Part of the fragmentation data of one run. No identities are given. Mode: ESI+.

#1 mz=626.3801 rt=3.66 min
mz,intensity
80.055,3
89.058,16
133.086,24
146.093,3
155.099,5
177.110,12
221.138,8
243.152,4
245.935,7
265.165,3
288.937,3
541.006,6
559.015,4
611.652,4
622.025,4
623.031,100
624.032,33

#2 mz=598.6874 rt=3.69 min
mz,intensity
87.045,9
89.060,65
111.043,7
131.066,8
133.085,100
134.086,6
175.096,9
177.113,45
219.124,10
221.134,8
233.070,6
239.149,7
265.160,12
283.177,7
349.180,9
375.204,8
393.208,7
437.232,9
459.283,13
481.264,9
503.302,6
525.295,9
569.308,9
574.636,6
582.311,6
595.655,6
596.641,6
597.028,6

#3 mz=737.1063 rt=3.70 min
mz,intensity
87.045,28
89.060,53
90.063,13
131.069,15
133.086,100
134.089,9
155.073,10
177.110,47
221.134,15
239.146,14
265.164,13
283.177,20
287.149,14
327.197,18
331.179,11
349.184,11
351.203,14
371.234,15
415.251,14
437.252,11
459.274,19
525.290,16
547.332,12
551.300,9
574.840,9
683.389,12
734.338,9
735.410,13

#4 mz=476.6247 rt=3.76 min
mz,intensity
80.055,4
87.042,8
89.059,100
90.063,8
102.066,42
103.038,5
111.073,10
124.080,28
124.104,6
131.069,10
133.085,81
134.090,10
146.094,18
147.043,4
155.097,43
161.110,5
164.101,6
166.090,11
168.105,8
175.094,11
177.112,54
178.117,7
179.138,5
189.041,6
199.124,10
221.135,8
243.151,5
265.163,7

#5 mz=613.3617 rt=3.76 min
mz,intensity
87.045,28
89.059,100
90.063,9
107.071,6
113.063,10
117.088,7
119.051,7
133.084,88
155.071,7
157.091,9
177.111,50
201.114,6
219.129,8
221.139,15
223.152,6
243.154,6
298.175,6
327.199,7
329.191,7
349.183,13
371.231,6
393.201,5
437.225,8
459.270,7
481.258,11
525.289,16
547.317,9
606.011,8

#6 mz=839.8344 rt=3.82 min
mz,intensity
87.045,15
89.059,42
95.051,12
133.085,100
177.110,11
186.090,11
201.010,15
221.136,17
255.051,14
283.172,31
287.146,11
327.203,23
371.230,31
381.105,12
381.986,15
393.205,12
394.006,11
415.244,18
432.287,17
437.237,17
459.300,23
461.288,12
481.258,25
503.309,13
547.330,11
814.805,17
836.211,12
838.149,27

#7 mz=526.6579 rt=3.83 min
mz,intensity
80.054,8
87.044,9
89.058,63
102.070,10
124.080,21
131.068,11
131.086,7
133.085,100
134.092,7
142.092,7
144.079,27
155.099,15
166.088,11
177.110,65
188.102,12
199.124,15
199.147,8
210.115,11
221.118,11
265.164,24
271.172,7
276.153,12
309.192,10
393.192,7
397.246,9
408.230,8
412.279,14
481.239,10

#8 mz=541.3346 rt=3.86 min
mz,intensity
80.055,24
87.045,14
89.060,100
102.070,27
124.080,31
124.869,9
133.032,9
133.084,55
146.068,10
155.097,34
161.059,10
166.091,52
167.089,10
168.103,20
177.109,49
188.104,10
199.127,10
210.116,21
215.126,23
219.120,13
221.140,41
243.153,15
277.095,11
281.762,11
329.882,10
331.181,12
504.306,12
514.258,10

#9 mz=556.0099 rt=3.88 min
mz,intensity
77.061,9
80.055,18
87.046,15
89.058,82
89.952,11
102.067,12
124.081,25
131.079,14
133.085,100
134.092,12
144.073,13
146.094,12
155.101,9
177.112,60
188.103,36
215.124,22
221.138,25
232.128,26
243.151,20
259.158,9
263.813,12
265.161,14
324.185,9
347.211,9
525.300,14
531.026,9
547.334,12
554.355,10

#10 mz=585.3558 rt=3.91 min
mz,intensity
89.060,64
90.062,7
117.090,7
124.080,14
133.085,100
134.090,13
143.064,8
144.075,12
146.092,14
155.098,19
166.092,24
177.110,34
199.130,8
215.127,14
221.138,23
232.131,16
235.788,7
254.136,12
265.166,10
300.197,7
302.180,7
317.192,6
349.198,6
375.206,7
397.257,6
445.050,6
558.023,7
577.683,8

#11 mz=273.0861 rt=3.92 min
mz,intensity
108.062,9
120.044,7
153.020,8
154.976,8
156.070,10
157.081,8
166.995,7
179.147,8
182.086,9
184.068,8
200.039,6
200.083,6
204.070,13
226.030,7
227.084,23
230.907,6
239.138,6
240.072,6
254.241,7
255.074,48
255.105,5
255.248,6
256.083,18
260.096,12
271.140,18
271.193,5
273.084,100

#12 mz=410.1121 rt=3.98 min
mz,intensity
113.059,5
121.062,5
164.112,4
192.151,5
209.019,5
218.086,5
250.189,6
261.048,4
265.079,6
273.088,10
279.126,4
289.150,4
308.120,4
318.054,4
318.104,9
320.123,9
334.099,4
334.134,5
334.186,5
336.110,10
348.119,21
349.117,11
364.108,12
367.022,5
392.103,94
393.057,4
393.105,9
410.114,100

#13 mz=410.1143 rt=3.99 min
mz,intensity
119.088,3
131.867,3
161.131,3
204.773,3
262.128,3
273.088,8
291.118,3
307.112,3
308.115,4
334.096,5
335.102,3
336.107,6
337.114,4
341.974,3
348.119,6
351.142,3
364.106,9
365.108,6
373.167,3
390.118,6
391.128,4
392.103,59
393.105,19
393.671,3
394.017,3
408.138,10
408.299,3
410.114,100

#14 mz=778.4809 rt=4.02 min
mz,intensity
89.060,16
133.083,13
151.100,6
153.089,7
177.111,15
197.118,11
215.128,56
216.131,7
217.129,6
241.146,6
259.156,11
298.194,7
303.177,14
333.101,6
375.212,21
385.243,6
412.164,7
413.187,7
417.245,6
642.419,8
656.165,7
731.147,6
734.219,6
743.454,8
750.680,7
762.458,9
776.504,8
778.482,100

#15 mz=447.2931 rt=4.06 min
mz,intensity
128.072,1
140.837,2
145.101,2
170.024,2
176.134,1
191.004,1
191.107,2
220.134,2
243.087,1
267.201,2
270.161,1
276.203,1
278.989,2
279.120,1
348.936,1
359.147,1
387.135,1
409.177,1
426.004,1
427.281,2
428.315,2
428.343,2
429.109,2
429.170,1
429.311,2
430.334,3
444.214,2
447.291,100

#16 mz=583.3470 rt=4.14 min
mz,intensity
81.067,4
109.100,6
124.079,4
133.088,8
139.108,4
140.075,3
146.096,3
151.109,6
177.055,4
177.112,11
215.180,11
221.144,4
233.190,8
251.199,54
261.111,9
269.211,100
270.212,17
287.221,23
305.232,87
306.230,5
307.233,4
391.123,3

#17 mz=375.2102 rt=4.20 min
mz,intensity
94.997,9
105.073,8
109.100,6
121.061,6
123.099,7
128.108,6
149.057,7
169.117,7
183.118,6
185.090,7
187.153,6
189.131,6
227.178,6
247.091,8
254.207,6
279.166,8
284.056,6
286.100,8
344.164,9
347.249,8
352.014,6
353.955,8
355.177,8
365.012,6
365.447,7
373.127,8
373.200,16
375.212,100

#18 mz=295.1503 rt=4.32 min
mz,intensity
83.087,7
92.944,7
93.075,13
95.089,7
123.077,7
131.083,7
135.113,7
137.054,9
148.114,6
159.046,8
199.006,9
213.149,8
215.128,6
233.152,10
235.134,12
235.165,7
237.110,9
238.150,8
240.120,5
247.043,6
254.151,7
256.137,7
289.145,5
291.165,6
293.134,6
295.153,100

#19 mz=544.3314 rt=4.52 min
mz,intensity
81.071,6
122.106,5
135.089,6
143.093,6
144.085,7
152.033,7
154.051,8
171.879,6
199.153,6
209.133,6
227.147,9
236.091,10
237.162,11
290.138,9
295.246,8
319.240,20
337.251,25
338.258,16
355.261,8
490.295,100
491.306,26
508.306,23
509.268,5
509.305,9
526.317,9
527.340,6
541.193,9
541.227,8

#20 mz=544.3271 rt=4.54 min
mz,intensity
133.102,5
152.035,6
155.083,6
199.122,5
210.136,7
213.166,5
218.085,10
225.166,7
227.139,9
227.181,8
236.092,9
295.249,10
319.238,9
328.152,6
337.252,22
338.254,9
355.262,6
490.294,100
491.301,23
508.302,25
509.305,6
524.313,7
526.318,21
527.318,16
541.184,6
542.200,5
542.226,8
544.327,12

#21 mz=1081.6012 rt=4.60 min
mz,intensity
209.131,14
227.142,21
228.143,8
317.227,9
333.221,22
335.236,46
336.240,11
351.232,24
352.234,9
353.250,40
354.253,10
369.245,21
371.260,10
488.279,26
489.279,9
504.280,22
506.289,39
507.296,17
522.286,40
523.290,20
524.300,63
525.298,20
540.293,68
541.303,29
542.310,100
543.320,33
1079.584,16
1081.600,34

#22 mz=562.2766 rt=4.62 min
mz,intensity
99.080,3
114.096,4
200.070,4
211.151,4
213.160,3
217.021,3
243.141,3
275.192,3
317.226,3
336.232,3
353.244,3
354.246,3
371.247,3
385.898,3
402.323,4
423.224,3
458.244,3
506.296,4
524.301,6
525.303,4
542.323,4
543.245,4
543.308,7
559.301,3
559.791,3
560.280,8
560.773,4
562.276,100

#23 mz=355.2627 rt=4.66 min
mz,intensity
77.037,10
101.059,9
128.060,9
129.066,9
132.087,12
141.089,10
143.081,13
143.117,10
147.115,16
159.116,9
161.099,9
171.120,11
187.100,9
199.147,17
200.152,11
211.137,18
235.168,11
243.132,13
259.172,10
277.170,9
280.108,9
285.185,15
339.199,11
345.703,10
353.183,18
353.214,16
353.288,11
355.265,100

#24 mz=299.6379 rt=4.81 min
mz,intensity
95.085,55
113.056,50
117.069,100
119.059,50
119.086,38
131.082,48
133.103,59
147.030,38
154.049,45
159.118,75
169.111,52
178.079,44
179.137,67
181.985,83
184.031,98
185.135,44
194.108,70
203.884,41
206.119,47
225.156,72
226.049,61
240.164,38
244.028,44
248.958,39
280.078,48
280.241,67
282.030,47
290.105,41

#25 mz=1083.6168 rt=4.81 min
mz,intensity
136.039,4
185.132,4
192.066,5
218.079,5
225.159,6
227.142,12
235.146,6
236.090,13
253.158,11
317.228,7
318.226,4
335.238,31
336.241,13
353.245,27
354.250,5
380.184,5
406.198,7
488.280,42
489.280,17
490.276,4
506.293,64
507.293,29
524.302,32
525.300,11
542.312,100
543.314,47
544.312,7
1083.619,25

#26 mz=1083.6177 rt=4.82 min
mz,intensity
192.066,6
209.133,6
218.081,6
223.150,6
227.141,7
236.092,12
253.158,6
335.236,36
336.238,14
337.250,9
353.250,13
354.251,6
380.187,6
488.278,51
489.283,11
490.295,28
491.298,11
506.290,59
507.294,18
508.299,15
524.298,19
525.308,6
526.317,10
542.312,100
543.312,30
544.326,19
545.325,7
1083.617,26

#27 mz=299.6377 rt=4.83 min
mz,intensity
81.065,49
105.067,49
119.077,62
131.077,49
133.100,53
139.070,100
140.141,81
143.085,53
153.090,55
157.103,51
171.116,51
173.094,57
177.092,62
181.101,57
185.130,58
194.016,70
198.149,72
210.009,72
218.894,57
236.008,57
238.016,51
247.138,60
249.988,51
262.858,64
265.012,74
273.125,62
282.128,51
284.192,58

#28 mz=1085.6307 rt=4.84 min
mz,intensity
199.148,5
227.141,10
236.091,11
319.239,8
320.245,4
335.237,14
337.253,29
338.255,9
380.184,5
488.283,11
489.282,6
490.294,100
491.296,26
492.303,7
506.290,15
507.294,3
508.305,34
509.311,11
524.298,7
526.316,29
527.318,9
542.311,28
543.313,8
544.326,81
545.331,24
546.331,4
1083.606,4
1085.628,12

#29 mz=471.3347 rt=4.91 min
mz,intensity
171.137,100
172.141,11
453.305,18
454.310,6
471.337,4

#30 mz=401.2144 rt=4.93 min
mz,intensity
96.043,3
115.960,3
119.084,5
128.099,3
133.092,3
145.106,4
153.094,4
189.128,3
229.151,3
231.133,4
251.190,3
263.203,3
265.182,3
275.109,4
276.113,4
285.170,3
309.958,3
340.287,3
355.079,3
368.250,4
376.193,4
386.268,4
390.021,3
391.230,5
392.149,3
399.214,31
399.276,4
401.216,100

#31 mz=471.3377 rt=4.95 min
mz,intensity
133.087,4
171.137,100
172.140,10
453.304,19
454.308,5
469.194,8
471.337,6

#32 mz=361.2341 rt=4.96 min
mz,intensity
79.055,10
85.065,6
91.054,5
93.071,11
94.076,6
97.063,5
105.069,10
109.061,6
109.099,7
131.082,5
135.039,8
139.035,7
147.073,6
151.117,6
159.119,9
172.124,9
235.186,6
253.187,6
283.168,6
285.196,7
290.155,6
300.169,5
307.214,10
324.199,6
325.214,8
341.206,6
359.220,11
361.236,100

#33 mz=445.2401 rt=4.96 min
mz,intensity
120.088,3
153.067,5
157.024,4
159.124,5
185.026,4
187.052,4
200.135,4
225.075,4
240.990,4
249.191,5
265.179,7
286.190,7
323.162,4
323.193,4
325.209,7
343.146,4
351.142,5
353.164,4
389.253,5
393.128,4
393.295,4
398.189,4
421.408,4
429.268,4
429.304,16
443.252,4
443.309,6
445.242,100

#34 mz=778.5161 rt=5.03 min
mz,intensity
89.057,9
133.085,5
171.137,100
172.137,9
215.164,6
355.269,4
357.277,4
721.303,3
761.482,5
762.505,3
778.519,73

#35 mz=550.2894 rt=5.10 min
mz,intensity
81.072,20
97.067,15
118.075,27
121.107,20
137.094,21
157.103,20
161.131,20
163.105,16
171.112,26
173.133,100
174.131,20
213.166,40
231.172,71
233.149,66
373.203,28
411.241,23
412.244,19
413.213,29
433.218,38
471.259,43
472.258,30
473.240,40
474.243,35
491.215,29
493.240,62
547.284,16
547.345,33
548.296,98

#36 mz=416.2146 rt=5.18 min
mz,intensity
107.085,5
119.085,100
120.088,14
129.056,3
135.080,24
147.063,4

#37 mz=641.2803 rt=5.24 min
mz,intensity
135.076,7
143.083,8
145.100,9
157.098,8
171.124,7
199.148,23
200.151,10
217.156,4
259.169,19
278.195,5
323.260,6
326.211,4
397.206,4
461.207,8
461.303,4
462.236,5
481.764,4
521.238,11
522.258,4
562.292,4
570.330,5
579.273,4
581.266,17
582.259,8
609.530,5
638.274,8
639.297,33
641.280,100

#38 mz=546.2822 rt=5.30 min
mz,intensity
135.079,3
146.109,2
151.133,2
161.133,3
193.088,3
204.151,2
213.129,3
231.169,2
235.200,3
240.185,2
244.193,2
245.158,3
307.161,2
326.261,3
343.215,3
351.208,4
354.247,3
359.141,2
373.262,3
411.235,4
421.164,2
489.316,2
514.299,3
526.311,6
528.274,6
529.377,2
544.328,5
546.282,100

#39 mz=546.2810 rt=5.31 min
mz,intensity
83.087,7
95.083,7
97.100,6
108.090,6
159.125,7
185.024,7
231.187,7
245.181,11
247.173,8
275.096,8
347.086,7
349.188,8
355.263,7
363.217,7
392.169,12
412.240,7
420.165,11
425.250,7
437.237,7
471.255,7
487.303,7
508.308,8
526.339,11
528.281,9
529.298,9
543.342,8
543.791,9
546.283,100

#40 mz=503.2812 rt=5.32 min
mz,intensity
91.051,4
96.885,4
107.084,5
132.101,4
147.115,4
187.104,4
211.038,4
219.138,4
233.144,4
247.162,4
271.865,5
285.179,4
308.200,5
323.226,6
325.255,7
327.222,5
333.158,4
336.247,4
369.261,4
374.191,4
382.221,4
383.251,4
429.244,5
457.283,12
500.241,7
500.297,5
501.309,13
503.282,100

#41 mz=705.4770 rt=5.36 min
mz,intensity
147.118,3
175.148,4
195.137,3
215.180,4
339.268,7
355.261,8
357.278,100
358.283,31
373.274,10
374.276,3
375.288,8
376.292,3

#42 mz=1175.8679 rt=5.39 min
mz,intensity
337.253,6
339.267,6
355.262,22
356.265,5
357.278,100
358.281,28
359.285,4
373.272,26
374.277,9
375.289,14
376.291,3
781.569,5
782.563,4
783.577,61
784.581,31
785.590,21
786.596,7

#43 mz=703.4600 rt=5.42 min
mz,intensity
133.102,5
145.101,4
169.103,3
185.131,4
213.163,6
225.162,6
247.170,6
319.244,5
337.252,34
338.256,5
345.202,4
355.263,100
356.264,24
357.280,5
373.274,87
374.277,21

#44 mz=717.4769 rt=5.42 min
mz,intensity
135.115,7
137.091,3
147.083,4
171.115,4
185.132,4
195.139,5
211.107,4
213.162,6
225.165,8
227.179,6
229.158,3
241.202,3
247.170,6
267.209,5
281.185,4
320.250,4
337.251,37
338.259,10
355.218,6
355.263,84
356.267,31
357.270,6
371.153,4
373.273,100
374.275,29
375.281,6
408.305,11
417.252,3

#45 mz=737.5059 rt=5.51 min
mz,intensity
118.089,3
129.073,6
155.079,3
185.131,5
196.124,3
211.147,3
219.066,3
263.114,2
297.181,3
328.126,4
341.248,3
361.236,3
384.208,3
437.209,3
439.212,4
479.176,2
539.239,3
551.316,3
613.261,3
614.765,2
619.297,5
621.329,3
679.287,3
680.338,3
683.889,3
702.243,4
735.332,3
737.500,100

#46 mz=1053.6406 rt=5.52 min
mz,intensity
136.039,3
213.164,4
215.179,4
236.092,5
337.252,17
338.255,5
339.268,12
340.271,3
355.262,12
356.265,4
490.295,14
491.302,4
492.310,100
493.315,33
494.320,5
508.307,46
509.309,15
510.319,28
511.322,9
526.316,52
527.320,19
528.331,89
529.333,24
530.340,5
1051.624,6
1053.641,10

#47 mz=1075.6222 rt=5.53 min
mz,intensity
492.311,6
528.329,3
530.292,3
548.298,100
549.301,35
550.313,41
551.321,16
1073.609,3
1075.625,8

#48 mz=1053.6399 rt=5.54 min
mz,intensity
136.039,6
154.051,5
213.164,6
218.083,4
229.157,4
236.091,7
319.243,8
337.253,28
338.255,8
339.269,15
355.261,20
356.265,5
490.296,27
491.299,7
492.312,78
493.312,26
494.318,4
508.305,92
509.309,35
510.318,28
511.321,9
526.316,100
527.319,29
528.331,66
529.335,19
530.336,4
1051.626,11
1053.642,12

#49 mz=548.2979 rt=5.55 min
mz,intensity
103.042,2
109.103,2
124.093,2
176.113,2
221.157,1
227.201,2
271.757,2
337.247,3
339.271,2
396.257,2
465.468,2
492.274,2
492.312,2
508.311,2
510.331,4
511.316,2
528.301,2
529.299,2
529.345,2
530.289,2
531.286,2
532.298,5
533.304,2
536.788,3
540.336,2
540.803,2
546.360,4
548.300,100

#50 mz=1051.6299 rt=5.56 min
mz,intensity
151.112,4
171.121,8
211.148,5
213.160,5
236.088,14
241.159,5
268.999,4
302.132,5
319.236,5
337.257,13
338.254,10
339.264,7
355.261,29
356.271,5
373.289,4
490.292,35
491.288,9
492.313,34
493.314,17
494.307,4
508.305,95
509.304,24
510.319,21
526.315,100
527.318,37
528.328,32
529.335,10
1051.616,8

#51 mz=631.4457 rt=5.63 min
mz,intensity
89.059,5
133.086,7
199.168,100
200.171,14
613.420,15
614.418,4
631.446,15

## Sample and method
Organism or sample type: Homo sapiens
Acquired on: maXis
Study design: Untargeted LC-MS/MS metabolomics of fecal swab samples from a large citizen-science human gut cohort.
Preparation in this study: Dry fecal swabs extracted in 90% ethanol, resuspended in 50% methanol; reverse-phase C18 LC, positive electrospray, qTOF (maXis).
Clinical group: unhealthy (not otherwise specified)
Extract: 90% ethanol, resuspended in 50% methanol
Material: feces
Project: AmericanGut3K dataset
